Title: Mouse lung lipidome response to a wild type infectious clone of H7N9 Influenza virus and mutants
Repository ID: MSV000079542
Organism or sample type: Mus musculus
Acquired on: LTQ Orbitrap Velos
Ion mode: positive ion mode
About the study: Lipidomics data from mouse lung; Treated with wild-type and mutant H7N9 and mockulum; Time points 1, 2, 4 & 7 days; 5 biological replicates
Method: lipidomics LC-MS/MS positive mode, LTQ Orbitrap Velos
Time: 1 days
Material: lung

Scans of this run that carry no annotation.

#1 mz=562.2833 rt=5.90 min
517.3395 | 100;
544.2334 | 43;
499.3205 | 38;
545.2324 | 30;
530.3794 | 23;
465.3684 | 20;
475.3768 | 20;
500.2930 | 16;
435.2826 | 15;
486.8485 | 14;
516.6268 | 12;
474.7594 | 12;
526.5908 | 12;
481.2990 | 11;
490.2688 | 11;
457.3699 | 10;
527.2399 | 10;
532.2697 | 9;
501.2487 | 9;
227.1173 | 9;
373.2670 | 9;
290.1154 | 8;
433.0006 | 7;
518.1940 | 7;
323.3726 | 7;
341.2476 | 7;
271.2239 | 6;
345.1596 | 6

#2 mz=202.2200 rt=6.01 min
142.1408 | 100;
185.0941 | 56;
184.2023 | 37;
160.8949 | 24;
114.1293 | 17;
156.1328 | 4;
72.0405 | 2;
192.9557 | 2

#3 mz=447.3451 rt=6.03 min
289.1471 | 100;
431.0954 | 78;
141.1192 | 54;
307.1165 | 49;
429.2950 | 32;
402.2551 | 9;
384.2137 | 9;
430.1613 | 7;
343.1247 | 7;
149.0546 | 6;
410.9858 | 5;
253.1913 | 4;
403.0414 | 4;
404.3800 | 4;
412.0370 | 3;
415.2693 | 3;
311.2401 | 3;
167.0466 | 3;
295.2807 | 3;
417.1731 | 3;
401.3546 | 3;
274.1763 | 3;
341.1197 | 3;
303.1643 | 2;
416.1980 | 2;
272.1013 | 2;
329.2585 | 2;
294.2584 | 2

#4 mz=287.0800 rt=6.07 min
177.0006 | 100;
269.1592 | 32;
270.1843 | 22;
227.0103 | 16;
231.1416 | 11;
245.1536 | 8;
241.2431 | 8;
171.1171 | 5;
177.9437 | 4;
268.2480 | 4;
242.1766 | 4;
217.0828 | 4;
258.7401 | 4;
205.1112 | 3;
187.0779 | 3;
255.1769 | 3;
252.1513 | 3;
213.0609 | 3;
157.1672 | 3;
229.1543 | 3;
251.1715 | 3;
271.0663 | 3;
215.1198 | 3;
204.1057 | 3;
223.0853 | 3;
256.0844 | 2;
279.0762 | 2;
125.1258 | 2

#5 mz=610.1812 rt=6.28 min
355.0680 | 100;
221.0832 | 29;
285.0082 | 27;
299.0603 | 18;
149.0441 | 16;
281.0497 | 14;
239.0934 | 11;
400.9825 | 11;
415.0345 | 9;
418.9930 | 7;
344.9741 | 4;
266.9976 | 3;
167.0543 | 3;
225.0421 | 2

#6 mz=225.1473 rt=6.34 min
207.1259 | 100;
189.2171 | 16;
208.0681 | 13;
153.0820 | 12;
179.1989 | 11;
55.0479 | 9;
165.1154 | 9;
151.1487 | 6;
193.0018 | 6;
183.1475 | 5;
197.2382 | 4;
161.1666 | 3;
168.9310 | 3;
137.1470 | 3;
209.2137 | 3;
149.1105 | 2;
135.0420 | 2

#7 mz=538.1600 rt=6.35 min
149.0442 | 100;
301.0579 | 87;
299.0606 | 74;
283.0471 | 59;
281.0499 | 54;
346.9733 | 45;
300.0606 | 37;
282.0506 | 29;
417.0325 | 28;
167.0547 | 27;
151.0410 | 22;
344.9752 | 13;
345.9754 | 12;
361.0239 | 12;
221.0826 | 11;
328.9602 | 10;
419.8509 | 9;
150.0429 | 8;
223.0770 | 8;
223.0684 | 7;
225.0431 | 7;
343.0134 | 7;
169.0512 | 7;
168.0534 | 5;
331.1262 | 5;
147.0654 | 4;
342.0224 | 4;
327.9662 | 4

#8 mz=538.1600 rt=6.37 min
521.1332 | 100;
505.0592 | 43;
283.0227 | 16;
520.3138 | 12;
281.0030 | 7;
282.0353 | 5;
493.2306 | 3;
465.2093 | 3;
433.3219 | 3;
475.3390 | 2;
502.2154 | 2;
480.5496 | 2;
522.0140 | 2

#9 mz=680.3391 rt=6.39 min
216.0822 | 100;
662.2881 | 53;
548.4022 | 51;
495.4215 | 40;
609.3278 | 26;
187.1030 | 21;
663.3555 | 19;
549.4175 | 13;
648.4283 | 13;
635.2508 | 12;
636.3253 | 12;
644.7476 | 10;
622.2970 | 8;
518.1570 | 8;
217.0545 | 8;
649.2753 | 7;
185.0052 | 7;
670.6458 | 7;
599.2880 | 6;
593.2252 | 6;
617.4223 | 6;
507.4279 | 5;
587.1666 | 5;
582.4702 | 5;
540.1921 | 5;
652.3795 | 5;
590.3239 | 5;
487.5827 | 4

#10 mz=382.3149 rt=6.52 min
103.0303 | 100;
175.0458 | 65;
364.2233 | 58;
365.3000 | 53;
337.1389 | 46;
347.3139 | 23;
322.0652 | 15;
319.2797 | 11;
350.2322 | 8;
186.9688 | 8;
294.1131 | 7;
346.2046 | 6;
250.2335 | 6;
239.1445 | 5;
308.3830 | 4;
348.4079 | 4;
283.2256 | 4;
238.0897 | 4;
309.9772 | 4;
368.3383 | 3;
354.2368 | 3;
281.1163 | 3;
297.9295 | 3;
222.1901 | 3;
330.3094 | 3;
306.2719 | 3;
320.9483 | 3;
320.2804 | 3

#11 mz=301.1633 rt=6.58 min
240.2309 | 100;
283.0783 | 8;
245.0553 | 8;
283.2007 | 5;
130.9403 | 3;
123.9573 | 3;
123.8413 | 3

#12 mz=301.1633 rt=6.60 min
240.1678 | 100;
283.1568 | 49;
256.1995 | 20;
284.1272 | 16;
240.9642 | 14;
255.3124 | 13;
269.1985 | 13;
245.0996 | 12;
278.8139 | 7;
243.1967 | 6;
260.0628 | 5;
259.2325 | 5;
245.8762 | 4;
257.1283 | 4;
195.1263 | 3;
231.1119 | 3;
213.2197 | 3;
272.1178 | 3;
227.2279 | 3;
191.0841 | 3;
218.8902 | 3;
187.0805 | 3;
203.0885 | 3;
188.9932 | 3;
214.9982 | 3;
171.0937 | 2;
129.0401 | 2

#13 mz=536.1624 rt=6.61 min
299.0605 | 100;
281.0500 | 75;
149.0442 | 56;
415.0349 | 45;
344.9750 | 23;
359.0272 | 15;
167.0546 | 13;
221.0834 | 11;
223.0624 | 10;
341.0166 | 9;
326.9644 | 6;
239.0941 | 5;
147.0651 | 4;
225.0417 | 4;
184.0722 | 3;
355.0689 | 3;
503.1046 | 2

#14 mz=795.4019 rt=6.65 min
331.1714 | 100;
184.9878 | 15;
187.1480 | 11;
663.4316 | 5;
777.5089 | 3;
199.0065 | 3;
763.4904 | 3

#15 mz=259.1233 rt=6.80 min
241.1859 | 100;
203.0446 | 37;
242.1640 | 32;
199.0923 | 20;
217.1620 | 19;
185.1107 | 17;
227.2207 | 14;
213.1353 | 13;
218.0252 | 11;
240.0996 | 11;
105.1029 | 10;
201.1956 | 9;
175.1285 | 9;
144.9283 | 8;
215.8617 | 8;
148.1590 | 8;
157.1404 | 8;
187.0693 | 7;
164.9682 | 7;
229.0265 | 7;
239.1271 | 6;
109.0051 | 6;
126.9310 | 6;
163.1917 | 5;
189.1973 | 4;
230.0872 | 3;
191.1826 | 3;
141.0984 | 3

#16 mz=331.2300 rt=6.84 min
185.0883 | 100;
252.9527 | 26;
313.1589 | 20;
199.1107 | 19;
254.9934 | 18;
256.2241 | 11;
271.2620 | 11;
187.1353 | 9;
286.2684 | 5;
314.2126 | 4;
110.0741 | 3;
270.2692 | 2;
289.1982 | 2;
203.2046 | 2;
275.1384 | 2;
186.1119 | 2

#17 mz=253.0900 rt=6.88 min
235.2028 | 100;
211.0584 | 52;
217.2051 | 41;
195.1053 | 36;
207.2262 | 14;
169.0403 | 14;
193.0795 | 11;
175.1250 | 10;
177.0306 | 10;
151.0611 | 9;
197.1866 | 7;
120.9919 | 4;
137.1117 | 4;
211.9248 | 4;
183.0971 | 4;
141.0036 | 4;
236.8153 | 4;
139.1257 | 4;
97.0709 | 3;
125.0253 | 3;
181.1279 | 3;
157.1879 | 3;
236.0163 | 3;
134.9331 | 3;
165.1607 | 3;
209.1076 | 3;
221.1878 | 2

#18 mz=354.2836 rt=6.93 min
103.0786 | 100;
175.0802 | 77;
337.2707 | 43;
336.2754 | 12;
309.2016 | 6;
319.1618 | 3;
296.2176 | 2;
318.2437 | 2;
294.1997 | 2

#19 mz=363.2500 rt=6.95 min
247.0847 | 100;
99.1276 | 35;
345.1788 | 34;
265.1618 | 20;
148.9643 | 16;
331.1480 | 11;
327.2558 | 10;
346.1156 | 8;
303.1191 | 7;
321.2972 | 4;
305.1360 | 3;
288.1741 | 3;
318.2654 | 3;
177.1738 | 2;
282.2696 | 2;
123.1482 | 2

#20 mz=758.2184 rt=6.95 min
299.0603 | 100;
149.0441 | 86;
281.0495 | 86;
359.0274 | 80;
184.0725 | 54;
221.0833 | 43;
341.0160 | 42;
225.0414 | 40;
344.9745 | 33;
285.0084 | 32;
239.0933 | 26;
355.0668 | 25;
167.0547 | 17;
415.0341 | 14;
729.7957 | 8;
266.9934 | 8;
743.9169 | 7;
324.3994 | 7;
91.0567 | 7;
108.0054 | 6;
135.0337 | 6;
174.9807 | 6;
303.9114 | 6

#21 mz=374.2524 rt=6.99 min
329.1151 | 100;
311.1945 | 45;
357.1671 | 43;
356.1692 | 34;
295.2067 | 12;
293.0823 | 11;
315.1342 | 10;
358.0405 | 8;
355.3963 | 7;
342.2341 | 7;
339.1711 | 6;
139.1116 | 5;
255.1777 | 5;
310.2771 | 5;
275.2680 | 5;
319.1080 | 5;
285.2483 | 4;
113.1113 | 4;
297.2664 | 4;
332.0214 | 4;
263.2545 | 4;
233.2673 | 3;
269.1512 | 3;
316.0751 | 3;
204.0332 | 3;
169.1628 | 3;
229.0630 | 3;
237.1496 | 3

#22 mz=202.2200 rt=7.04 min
142.1862 | 100;
184.1848 | 52;
185.1456 | 42;
160.9640 | 20;
156.1348 | 17;
159.9650 | 16;
115.1392 | 11;
114.0989 | 8;
155.0320 | 7;
129.0989 | 6;
138.1514 | 5;
180.0182 | 4;
162.0439 | 4;
174.1478 | 4;
143.1809 | 3;
169.9348 | 3;
193.1450 | 3;
166.1970 | 3

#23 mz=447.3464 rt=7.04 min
391.1049 | 100;
149.0225 | 22;
353.1848 | 9;
335.0434 | 6;
179.0468 | 5;
270.7987 | 4;
250.1548 | 4;
134.1088 | 4;
305.9874 | 4;
218.8581 | 4;
368.3794 | 3;
429.2532 | 3

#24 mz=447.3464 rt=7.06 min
391.0967 | 100;
289.0447 | 84;
141.0420 | 54;
431.1950 | 53;
307.1787 | 37;
429.2614 | 24;
99.0658 | 12;
430.2202 | 11;
148.9576 | 10;
373.2971 | 7;
402.4235 | 6;
343.0928 | 4;
392.0879 | 4;
401.3721 | 4;
389.1658 | 4;
403.3829 | 4;
349.2212 | 3;
400.0811 | 3;
384.2897 | 3;
365.2613 | 2;
387.4517 | 2;
310.1113 | 2;
284.3456 | 2

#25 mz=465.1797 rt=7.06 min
331.1292 | 100;
433.1522 | 91;
387.1916 | 56;
377.0898 | 43;
259.0120 | 17;
213.0508 | 16;
409.1164 | 16;
465.1810 | 14;
369.1816 | 13;
321.0278 | 8;
117.0097 | 8;
447.1655 | 5;
181.0258 | 5;
255.1693 | 4;
195.0410 | 4;
313.1188 | 4;
175.0146 | 3;
147.0194 | 3;
165.0307 | 3;
179.0462 | 3;
231.0763 | 2;
347.0780 | 2

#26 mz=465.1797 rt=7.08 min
433.1334 | 100;
387.1862 | 65;
409.0788 | 61;
259.0491 | 10;
448.1306 | 7;
447.3788 | 6;
331.0912 | 5;
446.6829 | 3;
213.0687 | 3;
377.0515 | 3;
420.4474 | 3;
255.1996 | 3;
388.1597 | 3;
433.9469 | 3

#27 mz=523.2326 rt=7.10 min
505.2761 | 100;
504.4148 | 69;
465.3436 | 60;
464.6615 | 30;
491.4295 | 29;
462.3638 | 18;
463.2708 | 18;
448.7198 | 17;
282.0697 | 15;
480.3083 | 15;
303.2450 | 13;
392.3291 | 13;
365.2956 | 12;
262.2075 | 12;
487.1555 | 11;
449.4838 | 11;
514.6672 | 11;
467.1363 | 10;
461.2121 | 10;
493.4400 | 10;
391.2666 | 10;
447.3303 | 9;
488.4029 | 9;
474.3763 | 9;
436.4526 | 9;
478.2171 | 8;
506.2591 | 8;
251.1989 | 7

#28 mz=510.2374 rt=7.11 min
331.1289 | 100;
433.1516 | 78;
377.0896 | 48;
387.1913 | 45;
409.1158 | 15;
465.1773 | 12;
369.1810 | 12;
321.0269 | 8;
117.0095 | 7;
313.1183 | 5;
175.0142 | 4;
275.0670 | 4;
447.1690 | 4;
181.0248 | 3;
231.0770 | 3;
184.0719 | 3;
147.0199 | 3;
283.1070 | 3;
179.0454 | 2;
347.0802 | 2

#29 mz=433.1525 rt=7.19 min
377.0755 | 100;
388.1987 | 43;
321.0017 | 43;
335.1631 | 27;
387.1884 | 26;
279.0787 | 25;
215.0851 | 9;
244.9947 | 8;
377.7580 | 7;
223.0099 | 6;
322.9610 | 6;
415.3207 | 5;
271.1974 | 4;
159.0504 | 3;
141.1629 | 3;
187.1514 | 2;
414.4191 | 2;
227.0965 | 2;
275.1432 | 2;
389.3549 | 2

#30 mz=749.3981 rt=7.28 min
617.3591 | 100;
603.3141 | 78;
674.4568 | 47;
185.0546 | 37;
605.3495 | 29;
692.4680 | 25;
706.4475 | 20;
230.1241 | 10;
256.1580 | 10;
717.4811 | 9;
731.6267 | 7;
565.3329 | 7;
609.3838 | 6;
187.1332 | 5;
199.1511 | 5;
520.2953 | 5;
285.1808 | 4;
241.9175 | 3;
651.4839 | 3;
680.4954 | 3;
244.2286 | 3;
604.2640 | 3;
661.6279 | 2;
564.6041 | 2

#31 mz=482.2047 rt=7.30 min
465.3003 | 100;
464.3204 | 66;
437.4088 | 53;
419.3549 | 20;
436.7791 | 15;
438.4296 | 12;
361.0410 | 12;
446.3020 | 11;
423.4698 | 7;
384.3035 | 6;
283.2575 | 6;
123.0844 | 5;
397.2067 | 5;
425.3370 | 5;
351.2866 | 5;
352.2709 | 5;
388.0755 | 4;
243.2504 | 4;
422.4017 | 4;
160.1046 | 4;
157.0577 | 4;
313.2001 | 4;
171.2208 | 4;
410.1240 | 3;
167.0950 | 3;
444.7810 | 3;
403.2828 | 3;
392.4574 | 3

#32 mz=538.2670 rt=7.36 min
149.0441 | 100;
301.0575 | 98;
417.0322 | 84;
299.0604 | 84;
283.0471 | 75;
281.0497 | 69;
300.0616 | 35;
346.9713 | 31;
282.0502 | 30;
151.0408 | 27;
361.0247 | 25;
167.0540 | 17;
343.0126 | 17;
419.8492 | 14;
478.8644 | 13;
221.0836 | 13;
416.0378 | 13;
150.0425 | 12;
223.0627 | 11;
344.9744 | 11;
433.1541 | 10;
415.0356 | 9;
465.1757 | 8;
359.0261 | 8;
184.0709 | 8;
328.9629 | 8;
169.0524 | 8;
345.9734 | 8

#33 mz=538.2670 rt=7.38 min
521.0316 | 100;
505.0776 | 34;
465.2415 | 22;
283.0094 | 10;
282.0165 | 7;
281.0518 | 7;
521.7032 | 5;
493.2677 | 5;
480.1988 | 4;
519.6027 | 2

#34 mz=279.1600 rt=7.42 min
205.0264 | 100;
261.2086 | 65;
243.2070 | 31;
148.9795 | 27;
209.1579 | 17;
195.1435 | 15;
223.2372 | 15;
165.1199 | 12;
123.1302 | 12;
137.1123 | 9;
151.1471 | 9;
191.1889 | 9;
109.1336 | 8;
219.1626 | 7;
177.1250 | 7;
187.1663 | 6;
167.1577 | 6;
179.1936 | 6;
173.1716 | 4;
163.1226 | 4;
233.2803 | 4;
197.1526 | 3;
205.7837 | 3;
203.1269 | 3;
121.1356 | 3;
262.2784 | 3;
159.1057 | 3;
155.0707 | 3

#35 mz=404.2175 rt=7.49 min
341.2180 | 100;
359.2612 | 56;
387.2687 | 43;
386.1955 | 40;
333.3227 | 19;
345.2036 | 18;
325.3029 | 17;
183.0668 | 15;
323.1864 | 14;
372.2950 | 14;
319.3156 | 12;
369.3539 | 12;
344.0215 | 11;
111.0646 | 10;
329.0248 | 9;
360.2540 | 8;
281.1965 | 7;
203.2208 | 7;
368.2354 | 7;
346.1538 | 7;
316.2646 | 6;
299.2679 | 6;
274.1921 | 6;
363.0867 | 6;
361.0702 | 5;
141.1153 | 5;
201.0117 | 5;
264.2714 | 5

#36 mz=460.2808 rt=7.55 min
415.1898 | 100;
442.2188 | 31;
397.1589 | 30;
443.2861 | 18;
387.2417 | 13;
379.2208 | 9;
402.1843 | 8;
417.1670 | 7;
404.2725 | 6;
295.0807 | 6;
414.3098 | 5;
400.1996 | 5;
354.9822 | 5;
416.1078 | 5;
281.0923 | 5;
283.1878 | 4;
341.2870 | 4;
424.0704 | 4;
361.1537 | 3;
342.2155 | 3;
386.0389 | 3;
365.1537 | 3;
195.1605 | 3;
235.2129 | 3;
220.1634 | 2;
171.0497 | 2;
325.2510 | 2;
340.3598 | 2

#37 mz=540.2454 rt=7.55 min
495.1884 | 100;
439.1263 | 57;
369.1813 | 33;
313.1188 | 14;
181.0251 | 4;
283.1080 | 4;
195.0408 | 3;
179.0461 | 3;
209.0562 | 2;
383.0640 | 2;
127.0149 | 2

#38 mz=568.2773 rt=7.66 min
495.2431 | 100;
523.4550 | 12;
550.4553 | 11;
463.2180 | 11;
481.3419 | 10;
505.3233 | 5;
545.5109 | 3;
487.3520 | 3;
532.4036 | 3;
508.2657 | 2;
430.2476 | 2

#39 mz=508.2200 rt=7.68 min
463.1507 | 100;
421.2452 | 23;
490.4007 | 16;
121.9522 | 14;
491.2523 | 10;
445.3573 | 5;
471.9536 | 5;
489.7083 | 4;
476.2881 | 4;
307.1192 | 3;
465.0986 | 3;
430.2578 | 3;
279.2427 | 3;
348.3178 | 3;
448.2812 | 3;
122.8840 | 3;
473.4495 | 3;
431.0382 | 3;
423.1300 | 3;
449.2671 | 2;
376.1747 | 2;
419.2538 | 2;
427.4284 | 2;
464.0503 | 2;
420.2762 | 2;
474.4768 | 2;
318.1666 | 2;
224.1655 | 2

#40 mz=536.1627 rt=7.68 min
299.0605 | 100;
281.0500 | 74;
149.0442 | 67;
344.9747 | 37;
167.0546 | 17;
415.0352 | 16;
359.0270 | 15;
221.0833 | 13;
326.9645 | 8;
341.0160 | 8;
225.0419 | 8;
223.0626 | 7;
239.0942 | 6;
147.0651 | 5;
184.0724 | 5;
283.0296 | 2;
355.0684 | 2

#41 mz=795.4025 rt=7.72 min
331.2449 | 100;
409.1910 | 80;
609.3513 | 40;
185.0738 | 34;
750.6414 | 27;
663.6266 | 17;
777.4834 | 17;
433.4355 | 12;
596.4332 | 9;
737.3821 | 8;
318.1935 | 8;
733.7935 | 8;
723.3872 | 8;
187.1213 | 8;
759.6615 | 8;
749.4930 | 8;
741.6466 | 8;
672.3688 | 8;
688.0231 | 7;
676.4296 | 7;
549.3442 | 7;
639.5856 | 7;
752.8146 | 7;
697.7434 | 7;
652.7517 | 6;
332.3488 | 5;
511.3752 | 5;
590.3934 | 5

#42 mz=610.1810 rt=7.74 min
355.0681 | 100;
285.0082 | 29;
221.0832 | 27;
299.0602 | 21;
149.0442 | 16;
281.0497 | 13;
239.0936 | 13;
400.9827 | 11;
415.0349 | 9;
344.9748 | 6;
418.9928 | 6;
266.9979 | 4;
167.0546 | 3;
225.0427 | 2

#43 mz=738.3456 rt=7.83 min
173.1274 | 100;
274.1743 | 45;
128.0699 | 39;
116.0700 | 22;
130.0855 | 20;
185.1270 | 9;
242.1479 | 5

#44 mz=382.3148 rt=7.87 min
103.0424 | 100;
175.1234 | 57;
337.1634 | 54;
364.2567 | 34;
365.1971 | 17;
321.7466 | 10;
346.1265 | 7;
319.1989 | 7;
324.2103 | 6;
338.0890 | 4;
222.9467 | 4;
308.3420 | 4;
366.0527 | 4;
277.0700 | 3;
293.1071 | 3;
348.1827 | 3;
256.2529 | 3;
347.3092 | 3;
350.2130 | 3;
300.9377 | 3;
204.1236 | 3;
304.0044 | 2;
323.2467 | 2

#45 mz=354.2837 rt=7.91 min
103.0640 | 100;
175.0208 | 74;
337.2643 | 34;
336.2934 | 17;
309.1246 | 5

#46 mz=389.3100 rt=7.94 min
333.0851 | 100;
332.1187 | 29;
330.2887 | 14;
312.2001 | 10;
371.2371 | 9;
331.1564 | 5;
329.1997 | 5;
344.2199 | 5;
145.0529 | 5;
311.1718 | 4

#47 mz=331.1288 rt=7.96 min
275.0152 | 100;
185.0940 | 67;
174.9772 | 65;
231.0512 | 41;
252.9838 | 24;
313.2034 | 17;
255.0097 | 14;
199.1408 | 11;
227.0271 | 9;
275.7361 | 9;
271.2444 | 8;
256.1443 | 7;
181.0080 | 7;
187.0916 | 5;
270.3086 | 3;
101.0672 | 3;
295.3018 | 3;
177.0872 | 3;
301.0862 | 3;
269.3126 | 2;
314.1853 | 2

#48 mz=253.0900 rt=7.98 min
235.1681 | 100;
210.9762 | 38;
195.0591 | 28;
197.0504 | 12;
193.0422 | 9;
169.0342 | 8;
175.1783 | 6;
136.9282 | 6;
123.1249 | 4;
139.1134 | 4;
183.1540 | 4;
177.1962 | 3;
127.1452 | 3;
236.0177 | 3;
141.1808 | 3;
163.1573 | 3;
198.0476 | 3;
151.1249 | 3;
97.1196 | 2;
221.1335 | 2

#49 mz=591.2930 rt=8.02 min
574.3910 | 100;
465.2685 | 97;
127.0168 | 54;
573.3226 | 23;
533.2487 | 11;
409.2121 | 9;
546.4025 | 7;
530.8333 | 7;
493.3878 | 7;
559.2776 | 6;
506.1807 | 4;
506.8876 | 4;
466.4684 | 4;
448.4447 | 4;
450.3762 | 4;
489.2792 | 3;
515.2029 | 3;
323.3570 | 3;
269.1055 | 3;
477.2973 | 3;
510.4833 | 3;
541.4221 | 3;
556.8132 | 3;
401.0609 | 3;
528.0095 | 3;
449.4052 | 2;
487.3098 | 2;
545.5328 | 2

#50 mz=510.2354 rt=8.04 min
433.1517 | 100;
465.1777 | 79;
387.1915 | 74;
331.1289 | 47;
377.0897 | 20;
409.1156 | 19;
369.1812 | 8;
447.1679 | 2

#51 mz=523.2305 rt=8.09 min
465.1935 | 100;
505.3055 | 81;
504.3176 | 65;
463.1261 | 23;
184.0083 | 21;
478.2518 | 20;
506.3260 | 20;
479.4056 | 13;
487.4671 | 11;
466.7219 | 10;
459.4506 | 9;
477.4374 | 8;
485.1473 | 8;
399.6617 | 7;
393.2937 | 6;
295.0100 | 6;
449.1660 | 6;
279.3437 | 6;
492.2003 | 5;
185.0311 | 5;
363.7062 | 4;
386.9704 | 4;
460.4830 | 4;
297.1243 | 4;
425.3614 | 4;
467.3840 | 4;
429.1977 | 4;
468.2104 | 4
